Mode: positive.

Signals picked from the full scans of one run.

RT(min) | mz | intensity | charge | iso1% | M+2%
6.68 | 160.987 | 3.4e3 | - | - | -
6.68 | 283.661 | 3.1e3 | - | - | -
6.68 | 297.239 | 3.1e3 | - | - | -
6.68 | 368.352 | 1.8e4 | - | - | -
6.68 | 217.104 | 4.0e3 | - | - | -
6.69 | 142.977 | 1.6e4 | - | - | -
6.69 | 594.309 | 4.7e3 | 1 | 34 | -
6.69 | 415.302 | 2.7e3 | - | - | -
6.70 | 692.457 | 6.8e3 | 1 | 34 | -
6.70 | 272.933 | 5.3e3 | - | - | -
6.70 | 151.096 | 9.0e3 | - | - | -
6.70 | 722.505 | 3.1e3 | 1 | 46 | -
6.71 | 350.325 | 2.0e4 | 1 | 18 | -
6.71 | 394.350 | 5.1e3 | 1 | 24 | -
6.71 | 267.250 | 3.2e3 | - | - | -
6.72 | 343.226 | 8.8e3 | 1 | 23 | -
6.72 | 311.277 | 4.1e3 | 1 | 19 | -
6.72 | 440.373 | 4.1e3 | 1 | 25 | -
6.72 | 389.220 | 3.7e3 | 1 | 20 | -
6.72 | 366.320 | 3.3e3 | - | - | -
6.72 | 345.193 | 3.1e3 | 1 | 28 | -
6.72 | 512.296 | 2.6e3 | - | - | -
6.73 | 228.233 | 1.1e4 | - | - | -
6.73 | 245.635 | 9.0e3 | 2 | 25 | -
6.73 | 678.475 | 4.0e3 | 1 | 40 | -
6.73 | 447.220 | 3.5e3 | 1 | 27 | -
6.73 | 490.262 | 5.8e3 | 1 | 24 | -
6.73 | 609.340 | 2.9e3 | 1 | 32 | -
6.74 | 474.295 | 1.0e4 | 1 | 22 | -
6.74 | 648.431 | 5.6e3 | 1 | 39 | -
6.74 | 447.214 | 3.6e3 | - | - | -
6.74 | 273.914 | 3.1e3 | - | - | -
6.74 | 478.389 | 3.1e3 | 1 | 29 | -
6.75 | 225.911 | 5.6e3 | - | - | -
6.75 | 634.449 | 5.3e3 | 1 | 36 | -
6.75 | 428.339 | 2.8e3 | - | - | -
6.76 | 406.263 | 4.6e3 | - | - | -
6.76 | 282.907 | 3.4e3 | - | - | -
6.76 | 110.008 | 9.1e3 | - | - | -
6.77 | 590.425 | 6.7e3 | - | - | -
6.77 | 426.358 | 4.3e3 | - | - | -
6.77 | 261.130 | 3.5e3 | - | - | -
6.77 | 604.402 | 4.6e3 | 1 | 37 | -
6.77 | 413.270 | 3.4e3 | 1 | 25 | -
6.78 | 516.303 | 3.1e3 | 1 | 29 | -
6.78 | 134.117 | 6.9e3 | - | - | -
6.78 | 522.364 | 3.3e3 | - | - | -
6.78 | 273.914 | 2.9e3 | - | - | -
6.78 | 266.641 | 2.9e3 | - | - | -
6.79 | 185.114 | 4.3e3 | - | - | -
6.79 | 507.267 | 1.3e4 | 1 | 25 | -
6.79 | 677.339 | 5.5e3 | 1 | 42 | 22
6.79 | 287.662 | 4.4e3 | - | - | -
6.80 | 313.272 | 1.9e4 | 1 | 19 | -
6.80 | 523.234 | 1.3e4 | 1 | 21 | 4
6.80 | 537.348 | 8.5e3 | - | - | -
6.80 | 239.966 | 6.4e3 | - | - | -
6.80 | 262.120 | 5.7e3 | - | - | -
6.80 | 558.353 | 3.1e3 | - | - | -
6.80 | 428.340 | 2.6e3 | 1 | 30 | -
6.80 | 546.397 | 5.8e3 | - | - | -
6.80 | 512.305 | 4.2e3 | 1 | 27 | -
6.80 | 534.391 | 3.3e3 | - | - | -
6.81 | 560.382 | 4.2e3 | 1 | 32 | -
6.81 | 287.666 | 4.0e3 | - | - | -
6.81 | 394.273 | 3.5e3 | 1 | 31 | -
6.81 | 218.151 | 2.8e3 | - | - | -
6.81 | 502.374 | 4.7e3 | 1 | 26 | -
6.81 | 463.298 | 3.8e3 | - | - | -
6.81 | 458.343 | 3.0e3 | 1 | 28 | -
6.82 | 73.531 | 3.0e3 | - | - | -
6.83 | 419.274 | 5.5e3 | - | - | -
6.83 | 413.263 | 2.9e3 | - | - | -
6.83 | 272.936 | 4.1e3 | - | - | -
6.84 | 375.249 | 5.5e3 | - | - | -
6.84 | 217.104 | 5.0e3 | - | - | -
6.84 | 234.040 | 4.0e3 | - | - | -
6.85 | 474.295 | 1.6e4 | 1 | 20 | -
6.85 | 472.396 | 5.1e3 | 1 | 32 | -
6.85 | 82.015 | 2.8e3 | - | - | -
6.85 | 490.260 | 8.3e3 | - | - | -
6.85 | 452.531 | 2.9e3 | - | - | -
6.85 | 280.297 | 2.8e3 | - | - | -
6.86 | 245.635 | 1.1e4 | 2 | 27 | -
6.86 | 360.361 | 7.6e3 | 1 | 26 | -
6.86 | 516.357 | 3.4e3 | - | - | -
6.86 | 574.388 | 4.3e3 | 1 | 35 | -
6.86 | 324.289 | 3.5e3 | 1 | 23 | -
6.86 | 346.271 | 3.2e3 | - | - | -
6.87 | 217.107 | 4.6e3 | - | - | -
6.87 | 466.325 | 4.2e3 | 1 | 25 | -
6.88 | 428.746 | 1.9e4 | - | - | -
6.88 | 391.280 | 6.2e3 | 1 | 24 | -
6.88 | 428.856 | 3.4e3 | - | - | -
6.88 | 588.260 | 3.3e3 | 1 | 28 | -
6.88 | 482.547 | 7.0e3 | - | - | -
6.88 | 566.274 | 5.4e3 | 1 | 35 | -
6.88 | 518.256 | 4.6e3 | - | - | -
6.88 | 538.242 | 4.4e3 | 1 | 27 | 45
6.88 | 330.244 | 3.6e3 | - | - | -
6.88 | 310.308 | 3.0e3 | - | - | -
6.88 | 431.255 | 2.8e3 | - | - | -
6.88 | 269.643 | 2.7e3 | - | - | -
6.89 | 477.230 | 9.9e3 | 1 | 24 | -
6.89 | 302.615 | 3.0e3 | 2 | 37 | -
6.89 | 383.280 | 2.9e3 | - | - | -
6.89 | 369.127 | 2.8e3 | - | - | -
6.90 | 562.325 | 3.0e3 | 1 | 39 | -
6.90 | 522.314 | 2.9e3 | - | - | -
6.91 | 608.321 | 8.5e3 | - | - | -
6.91 | 490.330 | 5.1e3 | 1 | 23 | -
6.91 | 323.638 | 3.4e3 | 2 | 44 | -
6.91 | 524.606 | 3.0e3 | - | - | -
6.91 | 258.133 | 3.0e3 | - | - | -
6.91 | 281.662 | 2.2e4 | 2 | 29 | -
6.91 | 369.350 | 3.1e3 | - | - | -
6.92 | 476.371 | 6.5e3 | 1 | 31 | -
6.92 | 454.609 | 4.6e3 | - | - | -
6.93 | 234.040 | 4.2e3 | 1 | 16 | -
6.93 | 538.342 | 3.1e3 | - | - | -
6.94 | 272.933 | 3.6e3 | - | - | -
6.94 | 273.914 | 3.2e3 | - | - | -
6.96 | 312.363 | 5.7e3 | - | - | -
6.96 | 627.534 | 4.5e3 | - | - | -
6.96 | 337.105 | 3.6e3 | 1 | 22 | -
6.96 | 186.981 | 3.3e3 | - | - | -
6.97 | 478.329 | 1.0e4 | 1 | 23 | -
6.97 | 526.313 | 7.8e3 | 1 | 24 | -
6.97 | 115.963 | 5.2e3 | - | - | -
6.97 | 149.081 | 3.7e3 | - | - | -
6.97 | 371.175 | 3.2e3 | - | - | -
6.97 | 309.203 | 1.1e4 | - | - | -
6.97 | 225.911 | 7.1e3 | - | - | -
6.97 | 400.379 | 4.6e3 | - | - | -
6.97 | 297.240 | 4.5e3 | - | - | -
6.98 | 217.104 | 6.2e3 | - | - | -
6.98 | 234.040 | 4.3e3 | - | - | -
6.98 | 548.294 | 2.8e3 | - | - | -
6.98 | 450.290 | 4.2e3 | - | - | -
6.98 | 413.270 | 3.9e3 | - | - | -
6.98 | 437.193 | 3.2e3 | - | - | -
6.99 | 508.340 | 1.8e4 | 1 | 23 | -
6.99 | 367.320 | 9.1e3 | 1 | 24 | -
6.99 | 530.319 | 3.0e3 | - | - | -
7.00 | 441.187 | 4.1e3 | - | - | -
7.00 | 258.130 | 3.7e3 | - | - | -
7.00 | 387.208 | 3.3e3 | 1 | 27 | -
7.00 | 808.582 | 1.7e4 | 1 | 39 | -
7.00 | 725.555 | 1.1e4 | 1 | 39 | 28
7.00 | 810.596 | 5.6e3 | 1 | 24 | -
7.00 | 448.289 | 5.4e3 | - | - | -
7.00 | 828.544 | 4.7e3 | 1 | 37 | -
7.00 | 756.548 | 4.0e3 | - | - | -
7.00 | 867.539 | 3.5e3 | - | - | -
7.00 | 589.175 | 3.5e3 | 1 | 33 | -
7.01 | 101.951 | 9.3e3 | - | - | -
7.01 | 151.035 | 5.4e3 | - | - | -
7.01 | 280.098 | 5.2e3 | - | - | -
7.01 | 159.029 | 2.7e3 | - | - | -
7.02 | 588.258 | 8.9e3 | - | - | -
7.02 | 302.616 | 7.9e3 | 2 | 28 | -
7.02 | 583.267 | 7.5e3 | - | - | -
7.02 | 605.246 | 3.6e3 | - | - | -
7.02 | 650.229 | 3.3e3 | 1 | 47 | -
7.02 | 311.606 | 3.3e3 | - | - | -
7.02 | 507.257 | 3.0e3 | - | - | -
7.02 | 288.617 | 3.0e3 | - | - | -
7.02 | 273.163 | 1.4e4 | - | - | -
7.02 | 520.773 | 1.2e4 | 1 | 18 | -
7.02 | 512.284 | 1.0e4 | 2 | 66 | -
7.02 | 529.255 | 9.9e3 | 2 | 44 | -
7.02 | 530.254 | 5.9e3 | 2 | 36 | -
7.02 | 579.270 | 4.9e3 | - | - | -
7.02 | 459.218 | 4.6e3 | - | - | -
7.02 | 752.937 | 4.3e3 | 2 | 85 | -
7.02 | 495.238 | 3.9e3 | - | - | -
7.02 | 620.198 | 3.8e3 | 1 | 38 | 76
7.02 | 411.762 | 3.2e3 | 2 | 32 | -
7.02 | 542.253 | 3.2e3 | - | - | -
7.02 | 771.914 | 2.9e3 | 1 | 34 | -
7.02 | 806.563 | 2.9e3 | 1 | 50 | -
7.03 | 518.255 | 1.8e4 | 1 | 17 | -
7.03 | 760.927 | 1.2e4 | 2 | 76 | -
7.03 | 261.650 | 1.1e4 | - | - | -
7.03 | 551.386 | 7.3e3 | - | - | -
7.03 | 940.533 | 6.1e3 | 1 | 45 | 28
7.03 | 252.649 | 5.9e3 | - | - | -
7.03 | 279.612 | 5.1e3 | - | - | -
7.03 | 577.246 | 4.0e3 | 1 | 35 | -
7.03 | 769.915 | 4.0e3 | 2 | 71 | -
7.03 | 486.686 | 3.8e3 | - | - | -
7.03 | 270.625 | 3.5e3 | - | - | -
7.03 | 262.156 | 3.4e3 | - | - | -
7.03 | 487.914 | 3.1e3 | - | - | -
7.03 | 421.271 | 1.5e4 | 1 | 20 | -
7.03 | 500.245 | 1.2e4 | - | - | -
7.03 | 290.139 | 1.0e4 | - | - | -
7.03 | 271.980 | 5.8e3 | - | - | -
7.03 | 291.138 | 4.2e3 | - | - | -
7.04 | 540.238 | 1.5e4 | - | - | -
7.04 | 177.957 | 4.1e3 | - | - | -
7.04 | 274.165 | 3.7e3 | - | - | -
7.04 | 281.151 | 3.6e3 | - | - | -
7.04 | 270.625 | 3.5e3 | - | - | -
7.04 | 781.951 | 6.7e3 | 2 | 79 | -
7.05 | 273.667 | 7.5e3 | - | - | -
7.05 | 773.966 | 2.8e3 | 2 | 103 | -
7.05 | 526.023 | 2.1e4 | - | - | -
7.05 | 514.333 | 1.7e4 | 2 | 61 | -
7.05 | 531.308 | 1.0e4 | 2 | 54 | -
7.05 | 541.292 | 9.3e3 | 2 | 55 | -
7.05 | 500.801 | 4.5e3 | - | - | -
7.06 | 627.470 | 8.5e3 | 1 | 32 | -
7.06 | 184.072 | 8.0e3 | - | - | -
7.06 | 533.302 | 7.0e3 | 2 | 41 | -
7.06 | 526.174 | 3.8e3 | - | - | -
7.06 | 794.991 | 3.7e3 | 2 | 92 | -
7.06 | 291.646 | 3.7e3 | - | - | -
7.06 | 491.793 | 3.6e3 | 2 | 59 | -
7.06 | 530.378 | 1.9e4 | - | - | -
7.06 | 294.186 | 6.4e3 | 2 | 51 | -
7.06 | 283.661 | 3.6e3 | - | - | -
7.06 | 553.327 | 2.7e3 | 2 | 54 | -
7.07 | 646.277 | 1.6e4 | 1 | 44 | 17
7.07 | 592.345 | 8.2e3 | 1 | 30 | 19
7.07 | 552.333 | 6.2e3 | 2 | 43 | -
7.07 | 311.160 | 5.1e3 | - | - | -
7.07 | 370.366 | 4.9e3 | - | - | -
7.07 | 535.358 | 4.7e3 | 2 | 96 | -
7.07 | 632.327 | 4.6e3 | - | - | -
7.07 | 303.191 | 4.5e3 | 2 | 41 | -
7.07 | 805.025 | 3.5e3 | 2 | 78 | -
7.07 | 808.026 | 3.4e3 | 1 | 54 | -
7.07 | 383.283 | 2.9e3 | - | - | -
7.07 | 290.665 | 2.1e4 | 2 | 27 | -
7.07 | 323.638 | 1.2e4 | 2 | 30 | -
7.07 | 625.312 | 9.8e3 | - | - | -
7.07 | 315.649 | 4.8e3 | 2 | 45 | -
7.07 | 554.334 | 4.8e3 | 2 | 64 | -
7.08 | 339.288 | 1.0e4 | - | - | -
7.08 | 626.303 | 6.3e3 | - | - | -
7.08 | 614.340 | 6.2e3 | 1 | 35 | -
7.08 | 735.419 | 5.6e3 | 1 | 44 | -
7.08 | 332.626 | 4.9e3 | 2 | 35 | -
7.08 | 467.297 | 1.5e4 | 1 | 22 | -
7.08 | 442.389 | 1.3e4 | 1 | 26 | -
7.09 | 475.281 | 1.0e4 | 1 | 23 | -
7.09 | 468.439 | 5.3e3 | 1 | 27 | -
7.09 | 549.250 | 3.8e3 | - | - | -
7.09 | 355.281 | 3.0e3 | - | - | -
7.09 | 340.292 | 2.7e3 | - | - | -
7.10 | 229.142 | 3.5e3 | - | - | -
7.11 | 214.917 | 1.2e4 | - | - | -
7.11 | 255.942 | 3.8e3 | - | - | -
7.11 | 258.130 | 3.3e3 | - | - | -
7.11 | 413.268 | 3.8e3 | - | - | -
7.11 | 535.329 | 3.5e3 | 2 | 66 | -
7.11 | 450.290 | 3.2e3 | - | - | -
7.11 | 239.966 | 3.2e3 | - | - | -
7.12 | 225.908 | 6.0e3 | 1 | 20 | -
7.13 | 503.247 | 1.4e4 | - | - | -
7.13 | 297.239 | 3.6e3 | - | - | -
7.13 | 385.289 | 3.0e3 | - | - | -
7.13 | 265.656 | 3.5e3 | - | - | -
7.13 | 229.139 | 3.5e3 | - | - | -
7.13 | 566.260 | 3.2e3 | - | - | -
7.14 | 336.325 | 3.5e3 | - | - | -
7.14 | 406.267 | 3.2e3 | - | - | -
7.14 | 445.336 | 2.7e3 | - | - | -
7.14 | 503.241 | 1.4e4 | - | - | -
7.14 | 221.117 | 8.1e3 | 2 | 29 | -
7.15 | 426.266 | 1.3e4 | - | - | -
7.15 | 413.221 | 8.8e3 | 1 | 25 | 12
7.15 | 311.251 | 8.7e3 | 1 | 25 | -
7.15 | 513.294 | 4.8e3 | - | - | -
7.15 | 441.238 | 3.4e3 | 1 | 25 | -
7.15 | 367.196 | 3.0e3 | - | - | -
7.15 | 548.839 | 3.0e3 | - | - | -
7.15 | 634.337 | 1.3e4 | 1 | 32 | 9
7.15 | 329.268 | 5.8e3 | 1 | 20 | -
7.15 | 588.341 | 5.7e3 | - | - | -
7.15 | 237.219 | 5.5e3 | - | - | -
7.15 | 651.329 | 3.3e3 | 1 | 46 | -
7.15 | 351.248 | 3.0e3 | - | - | -
7.15 | 657.342 | 2.8e3 | 1 | 29 | -
7.15 | 337.104 | 2.7e3 | - | - | -
7.16 | 184.110 | 6.3e3 | 2 | 23 | -
7.16 | 450.315 | 4.5e3 | 1 | 32 | -
7.16 | 635.339 | 4.1e3 | 1 | 27 | -
7.16 | 336.647 | 3.8e3 | - | - | -
7.16 | 184.002 | 4.0e3 | - | - | -
7.16 | 295.677 | 2.9e3 | - | - | -
7.17 | 273.917 | 2.7e3 | - | - | -
7.17 | 472.361 | 4.1e3 | - | - | -
7.18 | 225.908 | 6.6e3 | - | - | -
7.18 | 234.040 | 4.5e3 | 1 | 20 | -
7.19 | 570.276 | 3.2e3 | - | - | -
7.19 | 586.238 | 3.2e3 | - | - | -
7.20 | 564.261 | 1.9e4 | - | - | -
7.20 | 282.635 | 1.6e4 | 2 | 32 | -
7.20 | 409.164 | 5.9e3 | - | - | -
7.20 | 115.963 | 4.6e3 | - | - | -
7.20 | 582.232 | 3.9e3 | - | - | -
7.20 | 471.136 | 3.4e3 | - | - | -
7.20 | 354.292 | 4.6e3 | - | - | -
7.21 | 359.150 | 1.9e4 | 1 | 22 | -
7.21 | 285.221 | 1.5e4 | - | - | -
7.21 | 325.201 | 1.1e4 | 1 | 32 | 24
7.21 | 357.145 | 4.5e3 | 1 | 27 | -
7.21 | 383.275 | 3.7e3 | - | - | -
7.21 | 347.195 | 5.9e3 | - | - | -
7.21 | 267.210 | 5.1e3 | - | - | -
7.21 | 422.729 | 4.9e3 | 1 | 32 | -
7.21 | 280.098 | 3.4e3 | - | - | -
7.22 | 197.173 | 1.5e4 | - | - | -
7.22 | 546.351 | 1.2e4 | - | - | -
7.22 | 261.646 | 6.7e3 | - | - | -
7.22 | 422.725 | 5.0e3 | 1 | 32 | -
7.22 | 511.295 | 4.6e3 | 1 | 29 | -
7.22 | 766.569 | 3.7e3 | 1 | 34 | 58
7.22 | 244.654 | 3.3e3 | - | - | -
7.22 | 472.344 | 3.2e3 | - | - | -
7.22 | 525.264 | 2.7e3 | - | - | -
7.22 | 735.416 | 1.9e4 | 1 | 39 | 17
7.22 | 502.261 | 7.9e3 | 1 | 30 | -
7.22 | 828.546 | 7.7e3 | 1 | 38 | -
7.22 | 450.329 | 6.6e3 | 1 | 27 | -
7.22 | 756.550 | 5.6e3 | - | - | -
7.22 | 727.571 | 5.1e3 | 1 | 40 | -
7.22 | 867.542 | 5.1e3 | - | - | -
7.22 | 463.260 | 4.6e3 | - | - | -
7.22 | 565.265 | 4.5e3 | - | - | -
7.22 | 504.777 | 3.9e3 | 1 | 37 | -
7.22 | 513.265 | 3.4e3 | 2 | 69 | -
7.22 | 300.289 | 3.4e3 | - | - | -
7.22 | 835.660 | 3.4e3 | 1 | 57 | -
7.22 | 991.584 | 3.0e3 | - | - | -
7.22 | 589.254 | 2.8e3 | - | - | -
7.22 | 893.555 | 2.7e3 | 1 | 50 | -
7.22 | 254.154 | 2.7e3 | - | - | -
7.23 | 445.269 | 2.1e4 | 1 | 20 | -
7.23 | 725.555 | 1.7e4 | 1 | 37 | -
7.23 | 312.326 | 1.5e4 | 1 | 19 | -
7.23 | 484.250 | 1.3e4 | - | - | -
7.23 | 969.595 | 1.3e4 | 1 | 48 | 23
7.23 | 448.318 | 1.2e4 | - | - | -
7.23 | 488.538 | 1.0e4 | - | - | -
7.23 | 467.933 | 9.1e3 | - | - | -
7.23 | 392.290 | 8.8e3 | 1 | 20 | -
7.23 | 810.594 | 8.2e3 | 1 | 36 | -
7.23 | 931.647 | 7.3e3 | 1 | 43 | 21
7.23 | 477.314 | 6.1e3 | 2 | 61 | -
7.23 | 932.648 | 3.7e3 | 1 | 42 | -
7.23 | 953.621 | 3.5e3 | 1 | 60 | -
7.23 | 987.571 | 3.2e3 | 1 | 53 | 59
7.23 | 274.168 | 3.2e3 | - | - | -
7.23 | 507.237 | 3.0e3 | - | - | -
7.23 | 975.607 | 2.9e3 | 1 | 57 | -
7.23 | 294.618 | 2.8e3 | - | - | -
7.23 | 592.467 | 2.8e3 | - | - | -
7.23 | 834.597 | 2.7e3 | - | - | -
7.24 | 567.272 | 7.4e3 | - | - | -
7.24 | 265.166 | 5.5e3 | 2 | 44 | -
7.24 | 354.287 | 4.8e3 | - | - | -
7.24 | 561.252 | 2.9e3 | 1 | 33 | -
7.24 | 829.546 | 2.9e3 | - | - | -
7.24 | 563.275 | 2.8e3 | - | - | -
7.24 | 790.548 | 2.8e3 | - | - | -
7.24 | 798.540 | 2.8e3 | - | - | -
7.24 | 274.171 | 2.8e3 | - | - | -
7.24 | 530.357 | 1.3e4 | 1 | 22 | -
7.24 | 534.302 | 9.7e3 | 1 | 35 | -
7.24 | 282.143 | 5.3e3 | - | - | -
7.24 | 604.200 | 3.3e3 | - | - | -
7.25 | 388.393 | 5.0e3 | - | - | -
7.25 | 271.616 | 3.3e3 | - | - | -
7.25 | 733.405 | 6.0e3 | 1 | 43 | -
7.25 | 767.406 | 3.2e3 | 1 | 39 | -
7.26 | 379.284 | 1.4e4 | 1 | 23 | -
7.26 | 401.265 | 1.2e4 | 1 | 23 | -
7.26 | 463.245 | 4.4e3 | - | - | -
7.26 | 274.673 | 4.0e3 | - | - | -
7.26 | 258.130 | 3.6e3 | - | - | -
7.26 | 209.119 | 5.1e3 | - | - | -
7.27 | 456.624 | 8.3e3 | - | - | -
7.27 | 445.121 | 4.3e3 | - | - | -
7.27 | 478.385 | 2.0e4 | 1 | 23 | -
7.27 | 485.112 | 1.7e4 | 1 | 36 | 25
7.27 | 496.339 | 1.6e4 | 1 | 21 | -
7.27 | 560.375 | 3.5e3 | 1 | 29 | -
7.28 | 225.911 | 6.0e3 | - | - | -
7.28 | 504.398 | 4.8e3 | - | - | -
7.28 | 586.246 | 2.7e3 | - | - | -
7.29 | 317.178 | 1.8e4 | 1 | 17 | -
7.29 | 335.152 | 9.6e3 | 1 | 20 | 39
7.29 | 385.166 | 3.2e3 | - | - | -
7.29 | 570.275 | 3.1e3 | - | - | -
7.29 | 538.384 | 6.8e3 | 1 | 26 | -
7.29 | 301.201 | 3.9e3 | - | - | -
7.29 | 450.293 | 3.7e3 | - | - | -
